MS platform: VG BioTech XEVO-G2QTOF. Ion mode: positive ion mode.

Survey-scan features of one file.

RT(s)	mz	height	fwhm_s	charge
162	659.158	5.2e2	2	-
162	287.116	3.4e2	1	-
162	708.170	3.5e2	1	-
163	448.188	7.3e2	1	-
163	706.179	4.0e2	1	-
163	691.206	3.9e2	2	-
163	356.116	3.8e2	1	-
163	141.957	3.8e2	4	-
163	448.196	8.2e2	3	1
163	711.223	3.8e2	1	-
163	726.225	6.2e2	1	-
163	186.958	3.4e2	4	-
163	110.019	4.4e2	3	-
163	803.115	4.0e2	1	-
163	169.047	8.6e2	1	-
164	707.204	9.7e2	1	-
164	518.129	6.5e2	1	-
164	341.061	4.0e2	1	-
164	169.049	8.9e2	2	1
164	402.584	4.6e2	0	-
164	723.183	4.5e2	1	1
164	803.137	8.2e2	1	-
164	727.239	4.3e2	2	-
164	661.186	4.0e2	0	-
164	748.148	4.3e2	1	1
164	516.129	6.0e2	1	-
164	735.663	3.6e2	1	-
165	518.148	5.9e2	2	-
165	1418.391	3.8e2	1	-
165	1417.396	5.8e2	1	1
165	808.139	4.3e2	1	-
165	736.158	7.7e2	1	1
165	447.112	5.3e2	3	-
165	1116.221	3.5e2	1	1
165	516.121	3.5e2	2	-
165	499.116	4.3e2	1	-
165	382.061	4.0e2	1	-
165	708.180	9.7e2	4	-
165	735.652	5.2e2	3	-
165	762.093	4.8e2	1	-
165	403.078	4.3e2	2	-
165	727.228	7.5e2	2	-
165	515.111	6.9e2	2	-
165	1417.427	4.2e2	1	-
165	661.187	4.2e2	1	-
165	356.108	3.8e2	2	-
165	175.060	3.5e2	1	-
166	726.215	9.5e2	3	-
166	658.157	4.7e2	1	-
166	693.198	4.5e2	2	-
166	705.164	6.3e2	1	-
166	736.151	5.8e2	3	2
166	382.066	3.6e2	2	-
166	515.128	7.9e2	1	-
166	762.130	4.9e2	1	-
166	205.094	9.0e2	1	-
166	705.183	5.9e2	3	-
166	803.163	4.8e2	1	-
166	499.145	3.4e2	1	-
166	711.194	6.1e2	1	-
166	447.123	3.5e2	1	-
166	518.140	9.8e2	1	-
167	659.172	4.6e2	1	-
167	736.655	4.3e2	1	-
167	658.145	4.1e2	2	-
167	403.074	3.8e2	1	-
167	516.121	4.5e2	1	-
167	351.134	4.4e2	1	-
167	803.139	5.6e2	1	-
167	351.147	4.7e2	2	-
167	164.046	3.5e2	1	-
167	727.206	5.7e2	1	-
168	911.288	3.5e2	2	-
168	146.061	6.8e2	2	-
168	565.234	3.8e2	1	-
168	661.176	4.5e2	1	-
168	242.176	4.2e2	1	-
168	705.184	5.1e2	1	-
168	130.967	5.0e2	1	-
168	736.165	4.7e2	1	-
168	517.122	9.0e2	1	-
168	518.145	7.9e2	1	-
168	911.265	4.8e2	2	-
168	273.063	6.7e2	2	1
168	661.162	3.9e2	1	-
169	565.247	7.7e2	2	-
169	413.142	4.7e2	2	-
169	146.056	4.3e2	1	-
169	516.127	4.2e2	2	-
169	565.231	5.2e2	1	-
169	913.323	4.1e2	1	1
169	273.058	7.0e2	1	-
169	693.197	3.7e2	2	-
169	141.958	3.5e2	4	-
169	747.160	4.4e2	0	-
169	447.128	5.1e2	0	-
170	130.968	4.8e2	1	-
170	341.074	3.4e2	1	-
170	1418.421	3.9e2	1	-
170	137.058	3.5e2	2	-
